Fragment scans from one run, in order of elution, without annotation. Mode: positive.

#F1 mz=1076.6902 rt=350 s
370.250|0.009
371.251|0.007
441.266|0.008
484.346|0.012
576.342|0.008
597.435|0.011
685.442|0.010
686.453|0.010
696.508|0.007
707.434|0.043
708.436|0.021
709.441|0.008
832.509|0.038
833.505|0.014
836.480|0.021
837.481|0.009
963.604|0.026
964.607|0.008
994.646|0.007
1058.690|0.008
1074.672|0.065
1076.689|1.000

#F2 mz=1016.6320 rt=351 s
516.797|0.009
517.298|0.006
685.455|0.005
707.437|0.009
903.543|0.006
1016.632|1.000

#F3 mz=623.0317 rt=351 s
125.965|0.043
269.923|0.041
287.935|0.047
289.931|0.062
290.915|0.042
331.945|0.115
333.940|0.041
351.951|0.107
353.947|0.053
373.957|0.051
393.963|0.244
395.959|0.039
413.971|0.145
415.967|0.149
455.983|0.212
457.979|0.061
475.990|0.208
477.985|0.413
540.004|1.000
541.007|0.094
558.015|0.359
623.032|0.846

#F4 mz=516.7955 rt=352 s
86.066|0.130
251.030|0.053
307.100|0.084
323.190|0.052
345.710|0.053
346.200|0.077
358.711|0.243
359.211|0.293
359.709|0.070
362.192|0.164
362.695|0.052
363.162|0.198
394.700|0.316
395.205|0.197
395.704|0.083
403.710|0.100
404.211|0.082
460.251|0.455
460.751|0.426
461.254|0.092
510.257|0.064
516.797|1.000

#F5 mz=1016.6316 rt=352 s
516.795|0.008
685.448|0.006
707.437|0.006
772.453|0.006
994.648|0.006
1016.632|1.000

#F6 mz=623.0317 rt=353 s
269.924|0.045
287.936|0.045
289.931|0.065
290.915|0.042
291.927|0.041
311.938|0.039
329.950|0.038
331.943|0.115
333.938|0.042
351.951|0.095
353.946|0.043
393.964|0.233
413.971|0.142
415.966|0.153
455.983|0.201
457.977|0.061
475.989|0.233
477.985|0.363
540.004|1.000
541.005|0.078
558.015|0.314
623.031|0.847

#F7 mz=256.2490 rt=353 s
83.054|0.026
88.043|0.075
93.040|0.026
102.061|0.116
144.113|0.037
167.119|0.023
195.093|0.023
256.249|1.000

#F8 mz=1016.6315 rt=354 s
441.266|0.006
685.447|0.008
1012.675|0.006
1016.632|1.000

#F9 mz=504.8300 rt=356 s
84.011|0.208
86.064|0.855
102.025|0.277
132.075|0.190
185.145|0.262
195.156|0.476
199.161|0.745
200.165|0.233
201.105|0.612
227.159|1.000
228.160|0.235
229.101|0.239
245.170|0.222
296.211|0.266
324.206|0.609
325.210|0.208
328.174|0.613
342.216|0.541
437.296|0.283
441.267|0.410
455.307|0.253
503.306|0.220

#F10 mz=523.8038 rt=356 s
84.013|0.036
86.064|0.073
102.024|0.038
133.062|0.028
352.710|0.031
362.191|0.142
362.697|0.080
365.718|0.213
366.221|0.099
374.720|0.031
401.710|0.238
402.210|0.153
402.716|0.034
410.717|0.062
411.218|0.065
467.262|0.464
467.761|0.371
468.261|0.109
510.254|0.055
514.797|0.043
515.297|0.035
523.803|1.000

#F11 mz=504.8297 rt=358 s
84.013|0.327
86.064|0.785
102.026|0.321
185.144|0.221
195.155|0.463
199.161|0.954
201.105|0.589
212.182|0.193
227.158|1.000
229.102|0.485
324.207|0.665
328.176|0.539
342.196|0.311
342.217|0.419
343.199|0.206
437.298|0.227
441.264|0.325
442.269|0.224
455.311|0.378
501.371|0.283
502.375|0.555
503.305|0.469

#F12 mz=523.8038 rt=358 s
86.065|0.111
97.069|0.032
311.285|0.073
352.710|0.039
361.659|0.045
362.193|0.196
362.694|0.121
365.716|0.281
366.219|0.105
401.709|0.329
402.214|0.151
402.718|0.037
410.713|0.088
411.218|0.048
425.237|0.042
458.258|0.045
467.261|0.488
467.763|0.412
468.264|0.090
510.254|0.039
515.301|0.056
523.803|1.000

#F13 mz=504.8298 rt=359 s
86.064|0.981
102.025|0.241
130.023|0.301
185.145|0.159
195.155|0.428
199.161|0.888
201.106|0.605
212.184|0.150
227.158|1.000
228.161|0.203
229.102|0.211
245.170|0.188
314.218|0.172
324.206|0.542
325.207|0.156
328.177|0.451
342.214|0.460
441.263|0.396
455.307|0.235
501.372|0.273
502.379|0.692
503.311|0.873

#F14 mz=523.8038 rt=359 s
86.064|0.110
102.026|0.041
132.076|0.038
352.709|0.070
361.164|0.043
362.195|0.280
362.691|0.105
363.197|0.038
365.718|0.333
366.223|0.102
374.727|0.046
401.711|0.280
402.212|0.137
410.718|0.057
411.719|0.040
458.260|0.043
467.260|0.476
467.759|0.354
468.266|0.131
510.256|0.066
514.801|0.040
523.802|1.000

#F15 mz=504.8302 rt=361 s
84.012|0.110
86.065|0.380
102.024|0.165
154.136|0.139
185.144|0.111
195.154|0.175
199.162|0.392
201.104|0.158
227.161|0.345
229.101|0.258
245.173|0.124
324.206|0.362
328.176|0.242
342.190|0.172
342.220|0.202
437.299|0.115
441.263|0.133
455.304|0.177
485.299|0.133
501.372|0.285
502.378|0.391
503.309|1.000

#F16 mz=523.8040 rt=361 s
86.065|0.134
102.026|0.048
199.161|0.039
352.711|0.035
362.192|0.105
362.691|0.041
365.716|0.219
366.219|0.091
366.721|0.035
401.710|0.279
402.213|0.124
410.711|0.101
439.703|0.040
467.262|0.383
467.763|0.245
468.265|0.057
469.272|0.047
492.248|0.048
510.254|0.068
511.261|0.041
515.300|0.040
523.803|1.000

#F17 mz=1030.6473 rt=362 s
685.448|0.006
707.430|0.007
786.471|0.006
1030.647|1.000

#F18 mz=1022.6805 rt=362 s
86.064|0.162
199.161|0.144
227.158|0.339
229.102|0.163
324.205|0.262
340.248|0.122
342.194|0.331
437.295|0.253
455.285|0.538
456.288|0.138
550.380|0.203
568.388|0.399
569.395|0.145
586.381|0.154
681.476|0.219
683.424|0.125
699.466|1.000
700.466|0.384
909.595|0.229
910.597|0.147
1018.637|0.203
1022.679|0.830

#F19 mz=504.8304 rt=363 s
84.014|0.060
86.064|0.196
102.027|0.119
195.157|0.128
199.162|0.296
201.108|0.215
213.145|0.060
227.158|0.167
228.161|0.063
229.101|0.118
296.185|0.063
324.205|0.059
324.236|0.058
328.174|0.130
342.216|0.081
441.264|0.104
442.275|0.060
455.310|0.075
459.319|0.169
501.371|0.118
502.375|0.271
503.309|1.000

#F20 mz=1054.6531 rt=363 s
86.064|0.085
227.158|0.151
245.117|0.121
328.176|0.139
346.133|0.105
352.239|0.274
370.250|0.188
441.266|0.262
459.223|0.252
465.327|0.210
483.340|0.267
572.311|0.127
596.427|0.184
614.383|0.126
685.396|0.097
695.495|0.085
703.408|1.000
704.411|0.365
705.412|0.121
941.566|0.109
1036.640|0.118
1054.652|0.860

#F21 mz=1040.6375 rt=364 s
86.064|0.201
227.159|0.320
229.101|0.118
326.234|0.141
328.177|0.301
354.256|0.583
441.266|0.754
442.268|0.172
459.277|0.148
467.344|1.000
468.348|0.279
554.355|0.168
572.365|0.135
580.431|0.787
581.434|0.312
679.501|0.371
680.507|0.155
685.451|0.960
686.453|0.389
689.393|0.139
703.409|0.145
1040.636|0.217

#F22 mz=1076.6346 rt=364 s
441.270|0.007
624.463|0.005
685.452|0.008
725.389|0.009
1074.675|0.006
1076.635|1.000

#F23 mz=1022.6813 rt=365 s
86.064|0.112
199.162|0.115
227.159|0.271
229.102|0.132
328.177|0.202
338.223|0.251
342.194|0.153
356.235|0.176
360.205|0.113
441.266|0.452
451.313|0.230
469.323|0.306
554.354|0.170
564.400|0.137
582.410|0.325
681.481|0.154
685.451|0.995
686.454|0.388
697.440|0.115
909.596|0.165
1004.670|0.145
1022.681|1.000

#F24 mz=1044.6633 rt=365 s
459.221|0.006
685.451|0.005
707.433|0.006
1040.640|0.005
1041.643|0.007
1044.662|1.000

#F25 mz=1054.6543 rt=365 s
86.064|0.096
217.119|0.096
229.102|0.103
245.116|0.212
328.177|0.166
352.240|0.290
370.252|0.194
441.266|0.152
459.223|0.379
465.328|0.140
483.339|0.194
572.310|0.143
596.428|0.121
614.382|0.180
685.397|0.106
703.406|1.000
704.410|0.388
705.408|0.132
713.452|0.113
941.566|0.128
1036.644|0.126
1054.653|0.793

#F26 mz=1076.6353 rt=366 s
328.180|0.011
726.385|0.010
1073.690|0.011
1074.659|0.010
1076.636|1.000

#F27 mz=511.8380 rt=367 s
84.011|0.361
86.064|0.877
102.025|0.208
130.023|0.185
185.144|0.171
199.161|1.000
201.104|0.672
209.172|0.413
215.085|0.265
226.202|0.204
227.158|0.867
229.102|0.527
245.172|0.361
310.227|0.192
328.178|0.711
338.224|0.664
342.194|0.221
356.236|0.319
360.204|0.246
395.259|0.274
441.267|0.406
469.321|0.292

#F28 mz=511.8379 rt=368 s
84.012|0.174
86.064|0.638
102.026|0.266
130.025|0.177
199.162|0.658
200.165|0.197
201.105|0.533
209.173|0.545
213.142|0.213
215.083|0.181
227.159|1.000
229.102|0.323
245.170|0.276
310.226|0.196
328.175|0.501
338.223|0.499
342.192|0.369
356.234|0.300
395.259|0.215
441.265|0.379
451.309|0.195
469.324|0.267

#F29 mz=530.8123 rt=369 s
86.066|0.111
359.716|0.087
360.207|0.044
361.662|0.047
362.195|0.191
362.696|0.072
372.727|0.234
373.227|0.139
373.733|0.076
408.723|0.275
409.222|0.146
417.721|0.117
418.200|0.069
451.267|0.075
474.266|0.576
474.767|0.422
475.279|0.114
522.306|0.053
530.810|1.000

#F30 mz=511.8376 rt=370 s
72.046|0.173
84.012|0.164
86.064|0.637
102.025|0.252
130.024|0.150
183.094|0.143
199.161|0.722
201.105|0.477
209.172|0.423
227.159|1.000
228.161|0.161
229.102|0.236
245.170|0.246
310.226|0.160
328.178|0.496
338.222|0.502
342.193|0.367
356.234|0.311
395.260|0.139
441.264|0.379
451.314|0.185
469.321|0.220

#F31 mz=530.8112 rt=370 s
86.063|0.240
97.073|0.073
245.174|0.076
359.711|0.072
362.194|0.229
362.705|0.115
372.724|0.277
373.221|0.071
408.719|0.264
409.221|0.192
417.727|0.106
418.222|0.110
418.717|0.071
465.761|0.077
466.263|0.070
474.267|0.850
474.767|0.356
475.273|0.106
476.268|0.076
510.260|0.112
517.322|0.066
530.812|1.000

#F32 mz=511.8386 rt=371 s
84.012|0.424
86.064|0.709
102.026|0.305
132.077|0.282
185.145|0.174
199.162|0.767
201.105|0.678
209.172|0.521
215.084|0.172
227.159|1.000
229.101|0.406
245.171|0.310
310.228|0.250
328.175|0.504
338.221|0.491
342.196|0.267
356.235|0.316
395.259|0.211
441.267|0.394
442.270|0.184
455.283|0.200
469.323|0.194

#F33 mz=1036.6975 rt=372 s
86.064|0.123
227.159|0.273
229.102|0.148
338.222|0.171
342.193|0.288
441.264|0.149
451.311|0.194
455.281|0.370
469.322|0.188
564.402|0.125
568.369|0.143
582.410|0.264
586.380|0.122
685.450|0.435
686.453|0.147
695.496|0.183
699.465|0.728
700.470|0.323
923.612|0.181
1018.686|0.149
1032.652|0.123
1036.695|1.000

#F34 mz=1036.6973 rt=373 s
199.162|0.091
227.159|0.228
229.102|0.093
328.177|0.154
342.193|0.148
352.240|0.178
360.204|0.098
370.251|0.120
441.266|0.332
455.282|0.128
465.328|0.154
483.339|0.214
554.354|0.126
578.415|0.102
596.427|0.236
685.451|0.848
686.454|0.321
695.497|0.133
699.467|0.135
923.611|0.142
1018.686|0.139
1036.697|1.000

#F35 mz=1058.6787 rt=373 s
352.242|0.007
370.252|0.005
459.226|0.006
483.339|0.005
703.410|0.011
704.409|0.007
1054.657|0.006
1055.658|0.010
1058.679|1.000

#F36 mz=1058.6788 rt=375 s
1058.679|1.000

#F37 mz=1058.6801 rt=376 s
1058.679|1.000

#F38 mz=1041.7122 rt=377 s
86.064|0.144
227.159|0.286
328.177|0.224
352.240|0.248
353.243|0.170
370.251|0.172
441.266|0.369
442.269|0.305
465.329|0.165
466.332|0.172
483.340|0.225
484.343|0.239
596.427|0.171
597.430|0.288
685.451|0.479
686.454|0.911
687.457|0.388
924.615|0.164
1019.690|0.147
1037.700|1.000
1038.703|0.841
1039.706|0.245

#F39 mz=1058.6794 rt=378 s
1058.679|1.000

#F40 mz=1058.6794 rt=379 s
707.432|0.006
814.496|0.006
1058.679|1.000

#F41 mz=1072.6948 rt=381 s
1072.695|1.000

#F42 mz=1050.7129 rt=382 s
86.064|0.161
199.161|0.151
227.159|0.345
229.102|0.154
245.171|0.148
342.193|0.417
352.240|0.293
360.205|0.140
370.251|0.195
455.282|0.616
456.285|0.139
465.328|0.242
483.339|0.356
568.369|0.199
578.415|0.165
586.380|0.170
596.426|0.353
699.466|1.000
700.469|0.367
709.513|0.168
937.627|0.220
1050.712|0.842

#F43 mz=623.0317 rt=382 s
125.965|0.044
287.935|0.043
289.930|0.063
290.915|0.039
331.944|0.122
351.951|0.083
353.948|0.044
373.956|0.046
393.964|0.240
395.959|0.046
413.971|0.147
415.967|0.149
455.983|0.192
457.979|0.063
475.989|0.202
477.985|0.365
540.004|1.000
541.005|0.092
558.015|0.330
623.032|0.874

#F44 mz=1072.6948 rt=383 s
703.399|0.006
828.517|0.005
1072.694|1.000

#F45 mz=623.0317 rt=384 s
269.924|0.040
289.931|0.062
290.915|0.038
329.948|0.041
331.944|0.120
351.951|0.082
353.946|0.047
373.957|0.037
393.964|0.231
395.959|0.038
413.971|0.131
415.966|0.120
455.983|0.179
457.978|0.060
475.990|0.230
477.986|0.380
540.004|1.000
541.007|0.092
558.014|0.310
623.032|0.853

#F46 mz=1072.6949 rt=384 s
721.447|0.005
1072.694|1.000

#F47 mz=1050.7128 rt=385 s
86.064|0.132
227.159|0.297
229.102|0.138
245.171|0.119
328.177|0.194
342.194|0.188
360.205|0.126
366.256|0.245
384.268|0.170
441.267|0.421
455.282|0.164
479.344|0.201
497.356|0.281
554.353|0.151
610.443|0.260
685.451|0.923
686.454|0.342
699.467|0.147
709.514|0.152
937.627|0.154
1032.702|0.142
1050.713|1.000

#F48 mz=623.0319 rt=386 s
269.924|0.044
287.935|0.044
289.932|0.075
290.916|0.045
291.926|0.040
329.949|0.045
331.944|0.127
351.951|0.100
353.948|0.055
373.958|0.049
393.963|0.236
413.971|0.167
415.967|0.132
455.982|0.211
457.979|0.069
475.989|0.213
477.986|0.395
478.980|0.040
540.004|1.000
541.007|0.095
558.015|0.332
623.032|0.847

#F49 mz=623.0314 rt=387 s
269.924|0.052
287.935|0.045
289.932|0.077
290.916|0.045
291.927|0.041
329.949|0.043
331.944|0.122
333.941|0.041
351.951|0.096
353.947|0.041
393.963|0.224
395.958|0.046
413.970|0.153
415.966|0.132
455.983|0.214
457.978|0.072
475.989|0.241
477.985|0.399
540.004|1.000
541.007|0.088
558.015|0.330
623.031|0.821

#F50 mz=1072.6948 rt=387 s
1072.694|1.000

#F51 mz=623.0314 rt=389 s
125.965|0.042
269.922|0.040
289.931|0.067
290.917|0.042
331.944|0.133
333.939|0.044
351.951|0.090
353.946|0.045
373.957|0.046
393.964|0.231
395.960|0.039
413.971|0.152
415.966|0.121
455.983|0.214
457.979|0.063
475.989|0.229
477.985|0.388
478.982|0.039
540.004|1.000
541.007|0.105
558.014|0.323
623.031|0.895

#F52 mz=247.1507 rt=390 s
83.029|0.047
98.031|0.041
120.054|0.177
124.060|1.000
148.064|0.262
154.051|0.082
165.091|0.101

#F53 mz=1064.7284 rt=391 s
199.162|0.104
227.159|0.178
229.101|0.094
245.171|0.092
342.193|0.191
366.259|0.135
384.266|0.100
455.282|0.273
497.356|0.208
568.370|0.145
610.442|0.193
685.453|0.141
699.465|0.579
700.471|0.244
723.529|0.120
725.473|0.095
951.637|0.127
1058.678|0.143
1060.685|1.000
1061.691|0.473
1062.688|0.132
1064.726|0.520

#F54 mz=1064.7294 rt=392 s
86.064|0.175
199.162|0.191
227.159|0.359
229.101|0.159
342.192|0.341
360.205|0.164
441.266|0.242
455.282|0.316
493.360|0.161
511.372|0.197
586.380|0.156
610.442|0.179
624.457|0.197
685.450|0.815
686.453|0.365
699.467|0.505
700.468|0.206
723.532|0.202
951.640|0.201
1060.685|1.000
1061.688|0.470
1064.729|0.914

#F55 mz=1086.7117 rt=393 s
707.431|0.005
1082.673|0.007
1083.693|0.006
1086.710|1.000

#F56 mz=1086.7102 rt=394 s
1086.710|1.000

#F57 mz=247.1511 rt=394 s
98.030|0.078
107.031|0.107
120.055|0.048
124.060|1.000
125.062|0.095
148.063|0.213
149.068|0.033
154.050|0.139
165.089|0.102

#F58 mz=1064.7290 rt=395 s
86.064|0.116
199.161|0.118
227.159|0.292
229.102|0.128
245.170|0.118
328.177|0.207
342.194|0.166
380.273|0.268
398.283|0.205
441.266|0.465
493.361|0.214
511.372|0.307
554.354|0.164
606.449|0.138
624.459|0.271
625.463|0.116
685.451|1.000
686.455|0.370
723.527|0.128
951.644|0.132
1046.717|0.113
1064.729|0.726

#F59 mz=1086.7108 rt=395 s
707.435|0.007
1086.709|1.000

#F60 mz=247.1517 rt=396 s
83.028|0.028
98.029|0.029
107.030|0.052
120.052|0.089
124.060|1.000
125.062|0.094
148.062|0.110
154.049|0.109
165.093|0.059
189.094|0.039

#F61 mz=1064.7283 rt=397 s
227.160|0.286
229.102|0.123
245.170|0.124
328.177|0.215
342.193|0.165
380.273|0.287
398.283|0.172
441.265|0.478
442.270|0.124
493.361|0.189
511.372|0.299
554.352|0.178
606.449|0.123
624.458|0.321
667.441|0.123
685.451|1.000
686.455|0.389
723.530|0.137
951.641|0.124
1036.731|0.124
1060.687|0.184
1064.729|0.771

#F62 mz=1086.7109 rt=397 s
707.429|0.005
973.632|0.007
1072.691|0.006
1086.710|1.000

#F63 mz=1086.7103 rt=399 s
1058.712|0.006
1072.686|0.011
1073.710|0.005
1082.652|0.005
1086.711|1.000

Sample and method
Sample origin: Micrococcus sp.
Instrument: impact HD
Study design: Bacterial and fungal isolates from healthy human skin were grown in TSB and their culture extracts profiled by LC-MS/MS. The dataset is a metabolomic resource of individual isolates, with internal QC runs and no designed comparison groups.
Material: culture extract of skin isolate
Extract: SPE HLB, 100% MeOH elution
Medium: TSB
Setting: human skin isolate
Study: Human Skin Microbiome Isolates
